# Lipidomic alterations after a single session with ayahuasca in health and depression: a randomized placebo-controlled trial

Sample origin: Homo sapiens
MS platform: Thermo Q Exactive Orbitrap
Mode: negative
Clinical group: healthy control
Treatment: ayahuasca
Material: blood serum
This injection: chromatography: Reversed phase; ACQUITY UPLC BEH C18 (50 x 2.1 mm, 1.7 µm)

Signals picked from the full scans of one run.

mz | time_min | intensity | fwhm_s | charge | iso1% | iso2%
270.9351 | 1.41 | 1.6e5 | 14 | - | - | -
352.9381 | 1.41 | 1.5e5 | 16 | - | - | -
142.9751 | 1.41 | 1.4e5 | 15 | - | - | -
764.3282 | 1.41 | 1.0e5 | 4 | - | - | -
494.9080 | 1.41 | 9.8e4 | 11 | - | - | -
162.9398 | 1.41 | 9.6e4 | 14 | - | - | -
255.1238 | 1.41 | 8.5e4 | 31 | - | - | -
395.2437 | 1.42 | 3.5e5 | 5 | 1 | 31 | -
211.1340 | 1.42 | 2.4e5 | 6 | - | - | -
238.9941 | 1.42 | 1.6e5 | 15 | - | - | -
458.2396 | 1.42 | 1.5e5 | 4 | - | - | -
146.9602 | 1.42 | 1.4e5 | 24 | - | - | -
203.0285 | 1.42 | 1.3e5 | 16 | - | - | -
431.2194 | 1.42 | 1.2e5 | 4 | - | - | -
281.1739 | 1.42 | 1.0e5 | 6 | - | - | -
125.8999 | 1.42 | 9.6e4 | 19 | - | - | -
374.9197 | 1.42 | 8.3e4 | 15 | - | - | -
533.2757 | 1.44 | 3.2e5 | 5 | 1 | 29 | -
376.8909 | 1.49 | 1.2e5 | 7 | - | - | -
612.3173 | 1.50 | 1.0e5 | 7 | - | - | -
172.9652 | 1.52 | 8.8e4 | 12 | - | - | -
431.1836 | 1.54 | 1.5e5 | 4 | - | - | -
499.1713 | 1.54 | 9.7e4 | 5 | - | - | -
469.1400 | 1.55 | 3.6e5 | 4 | 1 | 21 | 29
141.0123 | 1.55 | 2.7e5 | 6 | - | - | -
263.1652 | 1.56 | 2.1e5 | 5 | - | - | -
293.1247 | 1.57 | 3.6e5 | 6 | - | - | -
141.0113 | 1.57 | 3.0e5 | 16 | - | - | -
172.9503 | 1.57 | 8.5e4 | 35 | - | - | -
365.8887 | 1.57 | 8.2e4 | 18 | - | - | -
392.9056 | 1.60 | 2.9e5 | 66 | - | - | -
225.1860 | 1.60 | 1.6e5 | 9 | - | - | -
186.1135 | 1.60 | 7.7e4 | 45 | - | - | -
355.9779 | 1.66 | 3.8e5 | 47 | - | - | -
289.9086 | 1.67 | 9.1e4 | 44 | - | - | -
236.9923 | 1.67 | 8.4e4 | 49 | - | - | -
467.3119 | 1.68 | 1.3e5 | 7 | - | - | -
512.8384 | 1.68 | 1.1e5 | 24 | - | - | -
457.2354 | 1.68 | 9.6e4 | 6 | - | - | -
218.9634 | 1.68 | 9.4e4 | 19 | - | - | -
285.2072 | 1.68 | 7.7e4 | 9 | - | - | -
256.9195 | 1.70 | 8.7e4 | 60 | - | - | -
352.9489 | 1.71 | 1.3e5 | 62 | - | - | -
236.9530 | 1.71 | 8.5e4 | 30 | - | - | -
129.0194 | 1.71 | 8.0e4 | 42 | - | - | -
346.8787 | 1.72 | 2.3e5 | 51 | 1 | 26 | -
366.8859 | 1.72 | 1.7e5 | 26 | - | - | -
469.8852 | 1.72 | 1.4e5 | 21 | - | - | -
146.9708 | 1.72 | 1.1e5 | 48 | - | - | -
125.0432 | 1.73 | 1.1e5 | 13 | - | - | -
295.9203 | 1.75 | 1.4e5 | 50 | - | - | -
385.9705 | 1.75 | 9.9e4 | 18 | - | - | -
172.9657 | 1.75 | 8.9e4 | 10 | - | - | -
445.3324 | 1.75 | 8.2e4 | 11 | - | - | -
336.8937 | 1.75 | 7.8e4 | 47 | - | - | -
434.8613 | 1.76 | 3.9e5 | 64 | - | - | -
372.8652 | 1.76 | 1.1e5 | 16 | - | - | -
494.8280 | 1.76 | 1.0e5 | 27 | - | - | -
140.9864 | 1.76 | 9.7e4 | 7 | - | - | -
234.9287 | 1.77 | 8.6e4 | 30 | - | - | -
292.9459 | 1.78 | 4.6e5 | 64 | - | - | -
370.8687 | 1.78 | 4.5e5 | 53 | - | - | -
312.8989 | 1.78 | 2.2e5 | 50 | - | - | -
294.8883 | 1.78 | 1.8e5 | 54 | - | - | -
334.8966 | 1.78 | 1.6e5 | 15 | - | - | -
436.8580 | 1.78 | 8.6e4 | 13 | - | - | -
433.2356 | 1.80 | 2.4e5 | 6 | 1 | 26 | -
373.8975 | 1.80 | 1.4e5 | 25 | - | - | -
546.2590 | 1.80 | 1.4e5 | 52 | 1 | 45 | -
435.8611 | 1.80 | 1.1e5 | 41 | - | - | -
248.0801 | 1.80 | 1.0e5 | 16 | - | - | -
468.3080 | 1.80 | 8.6e4 | 50 | - | - | -
519.2402 | 1.80 | 7.9e4 | 39 | - | - | -
209.9690 | 1.81 | 4.3e5 | 50 | - | - | -
364.8891 | 1.81 | 3.6e5 | 47 | - | - | -
393.9043 | 1.81 | 1.3e5 | 24 | - | - | -
156.9515 | 1.81 | 1.1e5 | 41 | - | - | -
442.8666 | 1.81 | 8.4e4 | 16 | - | - | -
116.0798 | 1.81 | 7.5e4 | 47 | - | - | -
311.9016 | 1.82 | 3.0e5 | 47 | - | - | -
293.8911 | 1.82 | 3.0e5 | 60 | - | - | -
572.8051 | 1.83 | 1.3e5 | 16 | 1 | 45 | -
524.2766 | 1.83 | 1.2e5 | 6 | - | - | -
348.8755 | 1.83 | 1.1e5 | 18 | - | - | -
125.9001 | 1.83 | 8.0e4 | 17 | - | - | -
315.9271 | 1.84 | 3.1e5 | 50 | - | - | -
190.8946 | 1.84 | 1.1e5 | 21 | - | - | -
442.2653 | 1.84 | 7.7e4 | 29 | - | - | -
148.9701 | 1.86 | 2.7e5 | 53 | - | - | -
188.8975 | 1.86 | 1.6e5 | 49 | - | - | -
172.9503 | 1.86 | 9.0e4 | 13 | - | - | -
197.9632 | 1.87 | 2.7e5 | 3 | - | - | -
561.3074 | 1.87 | 1.5e5 | 10 | - | - | -
230.0279 | 1.87 | 1.5e5 | 2 | - | - | -
474.9080 | 1.87 | 8.0e4 | 44 | - | - | -
265.1480 | 1.87 | 7.5e4 | 14 | - | - | -
240.9454 | 1.88 | 9.8e4 | 29 | - | - | -
398.9274 | 1.88 | 9.4e4 | 13 | - | - | -
545.0154 | 1.89 | 2.6e5 | 6 | - | - | -
556.8566 | 1.89 | 1.8e5 | 16 | - | - | -
